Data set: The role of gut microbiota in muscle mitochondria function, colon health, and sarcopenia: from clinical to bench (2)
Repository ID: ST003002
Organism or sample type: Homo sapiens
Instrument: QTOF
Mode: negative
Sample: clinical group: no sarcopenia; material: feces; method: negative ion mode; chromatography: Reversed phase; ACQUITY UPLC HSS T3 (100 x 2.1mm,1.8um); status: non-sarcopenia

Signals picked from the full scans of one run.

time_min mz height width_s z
0.82 143.035 8.8e2 5 -
0.82 187.108 8.6e2 3 -
0.82 172.008 8.3e2 3 -
0.82 99.009 7.4e2 4 -
0.82 318.129 6.9e2 3 -
0.82 325.112 6.6e2 2 -
0.82 185.047 6.5e2 7 -
0.82 209.065 6.5e2 3 -
0.82 160.062 6.5e2 3 -
0.82 215.104 5.9e2 2 -
0.82 299.135 5.6e2 3 -
0.82 127.040 4.7e2 3 -
0.82 281.087 4.5e2 3 -
0.82 223.082 4.5e2 2 -
0.82 296.098 3.9e2 2 -
0.82 154.061 3.7e2 6 -
0.82 503.160 3.5e2 2 -
0.82 401.126 3.3e2 2 -
0.82 465.120 3.1e2 4 -
0.83 485.150 1.2e3 4 -
0.83 334.075 1.2e3 2 -
0.83 110.958 1.2e3 3 -
0.83 105.020 1.1e3 3 -
0.83 274.102 9.1e2 4 -
0.83 193.035 8.5e2 2 -
0.83 158.046 8.5e2 4 -
0.83 448.113 7.8e2 2 -
0.83 73.030 7.8e2 3 -
0.83 103.040 7.1e2 2 -
0.83 470.150 6.3e2 2 -
0.83 329.135 5.4e2 2 -
0.83 108.046 5.2e2 3 -
0.83 461.184 4.8e2 3 -
0.83 182.047 4.5e2 2 -
0.83 311.098 4.2e2 4 -
0.83 415.144 3.8e2 3 -
0.83 138.056 3.4e2 3 -
0.83 353.108 3.4e2 2 -
0.84 356.145 1.2e3 2 -
0.84 258.057 1.1e3 3 -
0.84 175.025 1.1e3 3 -
0.84 175.061 1.0e3 3 -
0.84 545.170 8.3e2 3 -
0.84 260.078 8.2e2 4 -
0.84 173.054 8.1e2 4 -
0.84 339.093 7.8e2 3 -
0.84 647.202 7.5e2 3 -
0.84 256.092 7.5e2 6 -
0.84 440.175 7.1e2 2 -
0.84 207.050 7.0e2 2 -
0.84 262.091 6.9e2 2 -
0.84 189.041 6.7e2 3 -
0.84 546.200 6.4e2 2 -
0.84 176.056 6.3e2 2 -
0.84 467.139 6.1e2 3 -
0.84 365.069 6.0e2 2 -
0.84 303.120 5.9e2 3 -
0.84 524.160 5.7e2 2 -
0.84 305.135 5.5e2 4 -
0.84 275.085 5.4e2 2 -
0.84 93.046 5.3e2 2 -
0.84 452.139 5.2e2 2 -
0.84 231.098 4.5e2 2 -
0.84 421.073 4.4e2 4 -
0.84 349.124 4.3e2 2 -
0.84 97.030 4.1e2 4 -
0.85 419.085 1.2e3 2 -
0.85 292.103 1.2e3 2 -
0.85 503.117 1.1e3 2 -
0.85 177.040 1.1e3 4 -
0.85 508.176 1.1e3 2 -
0.85 249.061 1.0e3 3 -
0.85 495.138 1.0e3 2 -
0.85 94.030 9.6e2 3 -
0.85 361.113 8.5e2 3 -
0.85 228.098 8.3e2 2 -
0.85 683.178 8.2e2 2 -
0.85 185.022 8.1e2 3 -
0.85 279.107 8.1e2 3 -
0.85 322.113 7.7e2 3 -
0.85 289.053 7.3e2 2 -
0.85 289.140 7.2e2 3 -
0.85 117.020 7.0e2 3 -
0.85 497.120 6.9e2 3 -
0.85 495.181 6.9e2 2 -
0.85 433.110 6.7e2 2 -
0.85 271.082 6.6e2 3 -
0.85 263.078 6.5e2 3 -
0.85 313.140 6.5e2 2 -
0.85 271.058 6.5e2 2 -
0.85 225.007 6.4e2 2 -
0.85 129.020 6.1e2 4 -
0.85 219.051 6.0e2 3 -
0.85 245.114 6.0e2 2 -
0.85 347.108 6.0e2 3 -
0.85 391.099 5.8e2 2 -
0.85 597.177 5.7e2 2 -
0.85 187.072 5.3e2 3 -
0.85 379.084 5.1e2 3 -
0.85 216.088 5.0e2 3 -
